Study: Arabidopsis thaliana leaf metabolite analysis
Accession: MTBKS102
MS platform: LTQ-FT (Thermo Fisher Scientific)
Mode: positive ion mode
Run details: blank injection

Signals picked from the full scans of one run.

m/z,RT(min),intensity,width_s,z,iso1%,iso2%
811.919,43.21,3.4e4,9,-,-,-
953.437,43.21,2.5e4,7,-,-,-
1125.629,43.21,2.3e4,17,-,-,-
1253.530,43.25,2.4e4,6,-,-,-
235.181,43.28,1.3e5,15,1,19,-
235.181,43.39,1.5e5,10,1,16,-
236.184,43.56,2.2e4,14,-,-,-
309.999,43.57,7.3e4,5,-,-,-
311.995,43.63,3.2e4,92,-,-,-
235.181,43.66,1.5e5,16,-,-,-
1253.531,43.66,2.9e4,8,1,59,-
309.999,43.78,7.1e4,6,-,-,-
235.181,43.81,1.5e5,5,-,-,-
235.180,43.86,1.6e5,5,-,-,-
607.265,43.98,2.2e4,20,-,-,-
235.181,44.07,1.5e5,11,1,19,-
308.002,44.07,5.5e4,4,-,-,-
235.180,44.22,1.5e5,14,-,-,-
236.184,44.27,2.4e4,15,-,-,-
236.185,44.36,2.4e4,5,-,-,-
378.037,44.38,4.8e4,5,-,-,-
235.181,44.42,1.5e5,13,-,-,-
309.998,44.42,9.0e4,8,1,10,-
378.035,44.50,7.6e4,53,-,-,-
236.184,44.59,2.7e4,15,-,-,-
309.998,44.63,8.3e4,4,-,-,-
343.266,44.73,3.0e4,57,-,-,-
235.181,44.77,1.6e5,26,1,17,-
235.181,44.82,1.1e5,4,-,-,-
1140.659,44.86,4.5e4,6,-,-,-
1253.531,44.86,4.4e4,16,-,-,-
235.181,44.97,1.6e5,15,1,17,-
235.181,45.12,1.6e5,4,-,-,-
236.184,45.17,2.7e4,11,-,-,-
235.181,45.23,1.7e5,14,1,14,-
308.001,45.23,1.0e5,7,1,17,99
311.995,45.23,3.5e4,53,-,-,-
378.036,45.26,6.5e4,7,-,-,-
309.998,45.42,9.0e4,6,-,-,-
308.001,45.44,9.8e4,55,-,-,-
1254.534,45.44,2.9e4,16,-,-,-
235.181,45.47,1.7e5,19,1,14,-
236.184,45.53,2.4e4,5,-,-,-
376.039,45.56,6.1e4,6,-,-,-
235.181,45.62,1.6e5,5,-,-,-
235.181,45.70,1.4e5,4,-,-,-
235.181,45.79,1.6e5,4,-,-,-
309.998,45.82,9.3e4,26,-,-,-
309.998,45.87,6.2e4,3,-,-,-
236.184,45.87,2.8e4,26,-,-,-
235.180,45.97,1.8e5,10,-,-,-
236.184,46.02,2.5e4,16,-,-,-
311.996,46.12,2.3e4,7,-,-,-
235.181,46.18,1.6e5,5,-,-,-
953.428,46.27,3.1e4,8,-,-,-
235.181,46.35,1.8e5,9,1,17,-
309.998,46.35,8.8e4,30,-,-,-
378.035,46.35,6.1e4,74,-,-,-
311.995,46.35,3.0e4,25,-,-,-
235.181,46.72,1.5e5,4,-,-,-
235.181,46.79,1.6e5,4,-,-,-
235.181,46.82,1.8e5,30,-,-,-
311.995,46.99,3.3e4,36,-,-,-
309.999,47.05,5.0e4,4,-,-,-
309.998,47.08,8.5e4,39,-,-,-
236.184,47.11,3.6e4,4,-,-,-
235.181,47.20,1.8e5,9,-,-,-
312.362,47.22,2.7e4,22,-,-,-
378.035,47.32,5.7e4,11,-,-,-
235.181,47.40,1.5e5,5,-,-,-
309.999,47.41,4.9e4,6,1,28,-
236.184,47.46,2.9e4,10,-,-,-
236.184,47.51,2.7e4,7,-,-,-
235.181,47.57,1.9e5,27,-,-,-
308.002,47.61,6.0e4,5,-,-,-
235.181,47.63,1.2e5,4,1,21,-
235.181,47.73,1.8e5,11,1,5,-
607.265,47.73,2.5e4,36,-,-,-
311.995,47.84,2.8e4,29,-,-,-
235.181,47.86,1.8e5,18,1,18,-
309.998,47.87,8.4e4,44,-,-,-
311.995,47.89,2.5e4,7,-,-,-
378.036,48.01,4.6e4,6,-,-,-
311.995,48.11,2.6e4,10,-,-,-
1125.630,48.14,4.0e4,4,-,-,-
235.181,48.25,1.5e5,5,-,-,-
235.181,48.29,1.7e5,17,-,-,-
311.995,48.37,3.0e4,39,-,-,-
235.181,48.49,1.8e5,14,1,20,-
308.002,48.52,6.0e4,7,-,-,-
235.181,48.54,1.5e5,5,-,-,-
235.181,48.61,1.4e5,4,-,-,-
378.035,48.63,5.3e4,29,-,-,-
308.001,48.64,6.3e4,8,-,-,-
235.181,48.67,1.8e5,16,-,-,-
236.185,48.90,2.7e4,7,-,-,-
308.001,48.92,6.1e4,5,-,-,-
311.995,48.92,2.5e4,8,-,-,-
236.184,48.95,3.5e4,8,-,-,-
235.181,49.01,1.8e5,13,-,-,-
309.998,49.02,8.3e4,32,1,15,31
235.181,49.13,1.9e5,17,-,-,-
235.181,49.19,1.5e5,6,-,-,-
235.181,49.33,1.7e5,7,-,-,-
309.998,49.48,7.0e4,4,-,-,-
235.181,49.49,1.9e5,13,1,16,-
235.181,49.54,1.1e5,4,-,-,-
1119.725,49.54,2.3e4,10,-,-,-
1140.654,49.56,5.6e4,6,-,-,-
629.272,49.56,3.9e4,4,-,-,-
1123.782,49.56,2.6e4,6,-,-,-
1254.534,49.60,2.5e4,10,-,-,-
1217.575,49.62,2.9e4,9,-,-,-
607.292,49.63,8.2e4,76,-,-,-
235.181,49.66,1.8e5,9,1,14,-
1119.728,49.72,2.2e4,8,-,-,-
236.184,49.74,3.0e4,9,-,-,-
1123.772,49.81,2.5e4,6,-,-,-
1216.569,49.83,4.6e4,72,-,-,-
608.295,49.84,3.3e4,61,-,-,-
236.184,49.86,3.4e4,18,-,-,-
311.995,49.86,2.9e4,16,-,-,-
1215.565,49.94,5.6e4,87,-,-,-
235.181,49.95,1.6e5,6,-,-,-
235.181,50.00,2.0e5,26,-,-,-
378.035,50.00,6.1e4,83,-,-,-
1217.574,50.04,4.2e4,12,-,-,-
1119.726,50.09,2.6e4,5,-,-,-
235.181,50.13,1.8e5,10,-,-,-
311.995,50.25,2.8e4,20,-,-,-
236.184,50.27,3.4e4,6,-,-,-
309.998,50.30,8.4e4,4,-,-,-
235.181,50.36,1.6e5,4,-,-,-
235.183,50.36,2.9e4,5,-,-,-
235.181,50.42,2.0e5,16,1,16,-
378.035,50.42,5.4e4,101,-,-,-
311.995,50.44,3.1e4,113,-,-,-
1118.723,50.47,4.1e4,96,-,-,-
308.001,50.48,9.4e4,106,-,-,-
1119.727,50.51,3.0e4,55,-,-,-
309.999,50.59,7.8e4,6,-,-,-
235.181,50.68,1.8e5,13,1,19,-
308.001,50.68,8.0e4,10,-,-,-
380.032,50.74,2.4e4,10,-,-,-
235.181,50.88,1.8e5,12,-,-,-
1255.533,50.88,2.2e4,53,-,-,-
309.998,50.89,9.3e4,17,1,12,-
376.040,50.95,4.2e4,5,-,-,-
1127.693,50.95,2.3e4,7,-,-,-
235.181,50.99,2.0e5,13,1,15,-
308.001,51.06,8.8e4,17,-,-,-
236.184,51.06,3.4e4,16,-,-,-
932.630,51.07,2.5e4,30,-,-,-
1103.702,51.11,3.4e4,8,-,-,-
236.184,51.15,3.3e4,7,-,-,-
236.184,51.18,3.2e4,5,-,-,-
308.001,51.21,9.7e4,22,-,-,-
235.181,51.26,2.1e5,20,1,15,-
1140.655,51.27,3.3e4,11,-,-,-
235.181,51.35,1.9e5,5,-,-,-
235.181,51.46,2.0e5,10,1,15,-
235.181,51.64,1.7e5,7,1,15,-
926.583,51.68,2.2e4,24,-,-,-
932.631,51.70,2.7e4,51,-,-,-
236.184,51.75,3.2e4,21,-,-,-
236.184,51.82,3.7e4,19,-,-,-
1140.657,51.85,4.3e4,23,-,-,-
308.001,51.94,7.6e4,5,-,-,-
378.037,51.96,3.1e4,5,-,-,-
309.998,51.97,6.6e4,3,1,24,-
1125.745,52.03,3.2e4,10,-,-,-
1123.958,52.03,2.5e4,6,-,-,-
811.418,52.03,2.4e4,9,-,-,-
235.181,52.05,1.9e5,5,-,-,-
235.181,52.11,2.0e5,4,-,-,-
1254.533,52.14,4.4e4,24,-,-,-
931.540,52.15,4.0e4,45,-,-,-
235.181,52.21,2.3e5,36,1,17,-
378.035,52.23,4.8e4,73,-,-,-
235.178,52.26,2.2e4,69,-,-,-
236.184,52.32,3.3e4,3,-,-,-
308.001,52.40,6.6e4,4,-,-,-
235.181,52.41,2.5e5,18,1,13,-
236.184,52.50,4.5e4,15,-,-,-
937.587,52.52,7.9e4,87,-,-,-
1255.536,52.55,4.2e4,10,-,-,-
311.995,52.55,3.2e4,14,-,-,-
1122.699,52.57,4.5e4,6,-,-,-
235.181,52.63,2.3e5,4,-,-,-
309.999,52.65,3.8e4,3,-,-,-
553.390,52.67,3.5e4,19,-,-,-
1109.659,52.73,2.5e4,4,-,-,-
235.181,52.74,2.5e5,18,-,-,-
1124.628,52.77,7.4e4,176,1,44,-
1253.531,52.77,4.9e4,12,-,-,-
1102.697,52.79,7.5e4,7,-,-,-
1123.571,52.79,7.2e4,8,-,-,-
938.590,52.79,6.3e4,17,-,-,-
236.184,52.81,4.5e4,6,-,-,-
1123.782,52.81,3.4e4,9,-,-,-
607.265,52.82,3.6e4,17,-,-,-
236.184,52.90,4.6e4,6,-,-,-
311.995,52.90,2.7e4,12,-,-,-
309.998,52.91,8.9e4,25,-,-,-
271.188,52.93,2.5e4,29,-,-,-
376.038,52.96,5.4e4,115,-,-,-
811.418,52.96,2.9e4,27,-,-,-
235.181,52.97,2.6e5,22,1,16,-
810.917,53.02,5.3e4,19,-,-,-
932.630,53.03,3.4e4,16,-,-,-
309.999,53.08,6.4e4,5,-,-,-
1101.697,53.11,4.0e4,118,-,-,-
1123.551,53.13,2.2e4,8,-,-,-
553.390,53.15,4.0e4,66,1,46,-
235.181,53.20,2.6e5,17,-,-,-
235.181,53.30,1.9e5,5,-,-,-
308.001,53.38,6.9e4,5,-,-,-
236.184,53.38,4.4e4,21,-,-,-
378.035,53.44,4.6e4,82,-,-,-
271.188,53.46,2.4e4,11,-,-,-
235.181,53.49,2.5e5,7,-,-,-
236.184,53.53,4.2e4,13,-,-,-
235.181,53.58,2.5e5,5,-,-,-
235.181,53.70,2.5e5,8,-,-,-
309.998,53.71,7.2e4,50,-,-,-
308.001,53.80,5.2e4,6,-,-,-
963.603,53.80,2.2e4,15,-,-,-
235.181,53.85,2.7e5,13,-,-,-
271.188,53.91,2.9e4,50,-,-,-
311.995,53.91,2.4e4,19,-,-,-
235.181,54.06,2.6e5,21,1,17,-
963.602,54.09,2.6e4,16,-,-,-
309.998,54.22,7.3e4,45,1,16,-
236.185,54.24,3.0e4,8,-,-,-
235.180,54.30,2.5e5,13,-,-,-
236.184,54.41,4.2e4,11,-,-,-
309.999,54.43,5.2e4,7,-,-,-
235.181,54.46,2.5e5,9,-,-,-
235.181,54.55,2.6e5,11,-,-,-
831.471,54.56,3.9e4,20,1,51,-
235.178,54.62,2.2e4,5,-,-,-
236.184,54.64,4.3e4,13,-,-,-
235.181,54.70,2.3e5,6,-,-,-
1127.691,54.74,2.8e4,17,-,-,-
309.999,54.77,5.7e4,5,-,-,-
1109.664,54.77,2.7e4,24,-,-,-
308.002,54.79,4.2e4,5,-,-,-
235.181,54.82,2.4e5,16,1,19,-
378.035,54.85,2.8e4,5,-,-,-
308.002,54.90,3.8e4,5,-,-,-
1123.678,54.91,1.5e6,216,1,67,25
271.188,54.94,4.6e4,25,-,-,-
236.184,54.97,3.5e4,5,-,-,-
1139.653,55.04,1.5e5,5,1,70,27
1101.697,55.06,2.3e5,4,1,69,26
1118.723,55.06,1.3e5,5,1,67,25
308.001,55.06,9.1e4,4,1,14,103
607.265,55.06,5.5e4,5,1,34,-
609.281,55.06,5.0e4,5,1,37,-
311.995,55.06,2.4e4,4,-,-,-
1034.555,55.06,2.4e4,5,1,59,-
810.415,55.33,6.2e4,6,2,96,-
1123.679,55.38,2.1e5,6,1,68,23
1139.653,55.38,1.5e5,6,1,60,25
609.281,55.38,5.4e4,6,1,35,-
1123.678,55.65,1.5e5,10,1,67,29
309.999,55.65,7.0e4,5,-,-,-
609.264,55.65,2.8e4,11,-,-,-
311.995,55.65,2.2e4,11,-,-,-
1101.696,55.66,1.6e5,8,1,70,20
611.288,55.66,2.7e4,11,-,-,-
811.418,55.69,7.6e4,14,-,-,-
308.001,55.75,6.9e4,9,-,-,-
310.001,55.80,4.3e4,5,1,22,-
309.998,55.84,6.7e4,12,1,14,24
811.920,55.86,2.7e4,23,-,-,-
309.998,56.06,5.6e4,3,-,-,-
309.998,56.17,6.9e4,19,-,-,-
309.999,56.36,4.6e4,12,-,-,-
609.281,56.47,6.0e5,51,1,36,-
308.002,56.47,6.9e4,7,-,-,-
553.262,56.47,4.8e4,8,-,-,-
810.388,56.47,2.5e4,16,2,83,-
309.998,56.49,6.9e4,8,-,-,-
810.916,56.65,2.6e5,60,-,-,-
309.998,56.68,6.7e4,12,-,-,-
308.001,56.68,6.7e4,24,-,-,-
811.920,56.71,3.7e4,60,-,-,-
308.001,56.80,5.2e4,7,-,-,-
811.418,56.89,1.1e5,72,-,-,-
829.389,56.91,2.3e4,59,2,89,-
810.415,56.94,2.9e5,60,-,-,-
1101.697,56.94,1.4e5,20,-,-,-
